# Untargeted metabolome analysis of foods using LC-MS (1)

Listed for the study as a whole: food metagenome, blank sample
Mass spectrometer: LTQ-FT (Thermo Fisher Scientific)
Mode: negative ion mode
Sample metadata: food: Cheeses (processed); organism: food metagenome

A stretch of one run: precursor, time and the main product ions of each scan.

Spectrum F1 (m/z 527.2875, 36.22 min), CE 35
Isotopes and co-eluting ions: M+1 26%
strong (>30%): 263.2056
medium (5-30%): 483.4421
weak (<5%): 482.3851 509.4668

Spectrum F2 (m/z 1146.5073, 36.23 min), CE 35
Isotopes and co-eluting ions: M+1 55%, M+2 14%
strong (>30%): 1049.5466
medium (5-30%): 718.3868 719.4199 1019.5066 1020.6176 1031.4692 1032.5430 1050.5175
weak (<5%): 476.3374 477.3359 520.3015 720.3654 1005.5935 1129.4656

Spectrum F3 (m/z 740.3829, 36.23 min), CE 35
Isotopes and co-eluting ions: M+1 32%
strong (>30%): 544.3880 545.3788 611.4244 612.4330 722.4318 723.5161
medium (5-30%): 340.2507 397.2720 398.3135 415.3431 469.2993 526.3944 593.3996 594.4670

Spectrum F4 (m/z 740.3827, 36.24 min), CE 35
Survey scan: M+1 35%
strong (>30%): 544.4333 611.3815 722.4977
medium (5-30%): 340.3550 397.3812 398.3982 415.2494 469.3077 526.4461 593.3937
weak (<5%): 270.0760 380.2143 482.4495 549.5246

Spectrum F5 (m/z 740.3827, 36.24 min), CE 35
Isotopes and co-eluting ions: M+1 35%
strong (>30%): 544.3871 611.4333 722.4525
medium (5-30%): 340.3122 397.3092 398.3850 415.3258 469.3705 526.4080 545.4528 593.4580 594.4974 612.5182 723.4531

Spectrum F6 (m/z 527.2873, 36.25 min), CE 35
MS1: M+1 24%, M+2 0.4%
strong (>30%): 263.1200
weak (<5%): 483.4060

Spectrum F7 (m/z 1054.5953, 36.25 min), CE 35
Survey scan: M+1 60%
strong (>30%): 1010.6641 1011.5646
weak (<5%): 700.5114 802.5717 1036.5669 1037.5747

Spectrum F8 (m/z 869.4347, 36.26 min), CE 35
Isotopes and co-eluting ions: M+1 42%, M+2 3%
strong (>30%): 630.3903 740.4485
medium (5-30%): 300.1518 308.3038 326.2250 428.4173 559.3817 586.3960 631.3962 673.4189 741.5125 758.4225 825.5486 851.5095

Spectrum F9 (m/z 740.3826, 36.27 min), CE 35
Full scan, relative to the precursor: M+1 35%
strong (>30%): 544.3658 611.4229 722.4365
medium (5-30%): 340.3072 397.3199 398.4280 415.3522 469.3923 526.3831 545.3767 593.3821 594.4587 612.4505 723.4294

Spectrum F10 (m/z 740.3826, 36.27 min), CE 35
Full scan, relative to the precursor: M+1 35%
strong (>30%): 544.4318 545.4042 546.3459 612.4703 613.4200 723.4561 724.4338
medium (5-30%): 398.3324 416.3514 527.3604 593.6237 594.4340 595.3786 611.5844

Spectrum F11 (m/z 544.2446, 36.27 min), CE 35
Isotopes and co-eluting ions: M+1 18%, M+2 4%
strong (>30%): 415.3245 526.3364
medium (5-30%): 224.1320 242.1783 318.2789 469.0493
weak (<5%): 234.9049 283.0746 347.1361 371.1710 395.3434 412.8341 451.3157 481.8474

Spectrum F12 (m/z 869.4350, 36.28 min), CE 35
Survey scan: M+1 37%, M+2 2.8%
strong (>30%): 630.4224 673.4194 740.4359
medium (5-30%): 300.2632 326.2074 428.3167 457.3559 559.3602 593.4715 631.4052 758.4437 850.7125 851.5231
weak (<5%): 825.4504

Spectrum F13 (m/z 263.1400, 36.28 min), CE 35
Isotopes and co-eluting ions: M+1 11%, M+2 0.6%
strong (>30%): 115.0043 146.9402 163.9991 219.1370
medium (5-30%): 103.0219 116.0219 148.0725 165.0921 220.1992
weak (<5%): 103.9773 245.2112

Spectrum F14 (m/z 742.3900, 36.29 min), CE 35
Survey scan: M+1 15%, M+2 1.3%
strong (>30%): 544.4350 545.4052 546.3754 612.4258 613.4472 723.4095 724.4598
medium (5-30%): 398.3008 415.3396 416.3192 528.5123 594.3932 595.3560 611.4054

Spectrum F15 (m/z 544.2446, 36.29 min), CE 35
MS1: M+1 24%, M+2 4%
strong (>30%): 415.2455 526.3187
medium (5-30%): 242.1445 283.1694 318.2628 469.2773 525.5471
weak (<5%): 191.1029 224.0889 235.1162 397.3184 421.1680 425.2867 500.3155

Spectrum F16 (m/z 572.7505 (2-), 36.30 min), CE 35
strong (>30%): 1048.5569 1066.5728 1067.6685
medium (5-30%): 551.0639 1049.5977
weak (<5%): 312.3478 313.2943 520.3936 524.0734 541.8965 554.5250 718.4368 1022.5721 1023.4958

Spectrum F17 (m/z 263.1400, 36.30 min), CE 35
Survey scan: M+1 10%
strong (>30%): 114.9791 146.9592 163.9836 219.1581
medium (5-30%): 102.9753 116.0887 147.9781 165.0903 220.2125
weak (<5%): 104.0133

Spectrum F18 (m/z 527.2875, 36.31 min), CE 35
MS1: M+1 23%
strong (>30%): 399.2300 483.2385 484.3645 519.6614
medium (5-30%): 397.3743 398.3159 417.3220 465.7183 489.5971 510.1553 511.4504 518.8694
weak (<5%): 411.2379 451.0098

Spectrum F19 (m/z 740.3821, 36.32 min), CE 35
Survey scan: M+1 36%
strong (>30%): 544.3500 545.3925 546.4670 612.4202 613.5063 723.5484 724.4781
medium (5-30%): 416.2851 417.3951 470.3380 471.4270 594.5279 595.4104 611.4077

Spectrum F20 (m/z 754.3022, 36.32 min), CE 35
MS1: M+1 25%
strong (>30%): 527.3019 656.3667
medium (5-30%): 369.3258 417.2860 497.2977 509.4048 709.4840 710.5581 736.5495
weak (<5%): 256.2304 339.2109 467.3284 626.4449 737.4332

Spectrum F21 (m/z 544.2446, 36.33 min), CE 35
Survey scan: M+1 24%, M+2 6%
strong (>30%): 415.2761 526.3072
medium (5-30%): 242.1516 318.2870 469.2463
weak (<5%): 191.1604 206.0512 224.1499 235.0577 283.1638 397.3250 421.2098 425.4450 482.4423

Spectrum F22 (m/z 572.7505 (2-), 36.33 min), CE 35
strong (>30%): 1048.5364 1066.5938 1067.6526
medium (5-30%): 551.0582 1022.6133 1049.5859
weak (<5%): 312.2062 520.3396 523.8713 563.8812 718.2899 1004.6783 1018.4503 1023.4934

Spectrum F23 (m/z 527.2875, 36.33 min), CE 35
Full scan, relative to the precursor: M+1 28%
strong (>30%): 399.3615 483.3431 484.3725
medium (5-30%): 264.1845 273.2801 285.2918 398.4041 408.1984 461.2852 468.6839 497.4721 498.4361 510.2217 518.8010

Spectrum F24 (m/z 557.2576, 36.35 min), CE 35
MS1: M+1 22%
strong (>30%): 513.2990
weak (<5%): 483.4311 527.4366 539.3477

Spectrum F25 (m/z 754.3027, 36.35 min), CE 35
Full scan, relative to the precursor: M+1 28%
strong (>30%): 497.2982 527.3025 656.3787
medium (5-30%): 369.3461 417.3824 467.3936 509.3771 709.4611
weak (<5%): 256.0954 330.3158 626.4515 710.4620 719.3602 736.5016

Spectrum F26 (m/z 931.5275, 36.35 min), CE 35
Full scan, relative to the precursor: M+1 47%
strong (>30%): 887.5477
medium (5-30%): 830.5887
weak (<5%): 588.4325 703.4612 747.5732 913.5612

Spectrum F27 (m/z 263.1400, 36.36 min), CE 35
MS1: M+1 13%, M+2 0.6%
strong (>30%): 115.0067 146.9793 164.0205 219.1299
medium (5-30%): 103.0323 116.0655 148.0603 165.0206 220.1338
weak (<5%): 103.9660 245.1082

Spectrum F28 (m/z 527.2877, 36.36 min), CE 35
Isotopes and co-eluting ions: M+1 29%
strong (>30%): 483.3804 484.4312 510.4052
medium (5-30%): 355.3972 399.2917 505.9068 509.3116 519.5535
weak (<5%): 298.1862 371.3549 381.4362 464.4778 466.7075 497.6947

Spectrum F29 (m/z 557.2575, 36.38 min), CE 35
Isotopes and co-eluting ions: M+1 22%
strong (>30%): 513.3109
weak (<5%): 483.3657 527.3196 539.3170

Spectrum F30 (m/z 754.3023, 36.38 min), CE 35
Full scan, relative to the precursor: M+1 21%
strong (>30%): 527.2666 656.4987
medium (5-30%): 369.3411 417.2799 497.2864 509.3466 655.8730
weak (<5%): 256.0298 339.1900 467.3690 626.5134 709.4672 710.4806 736.5707
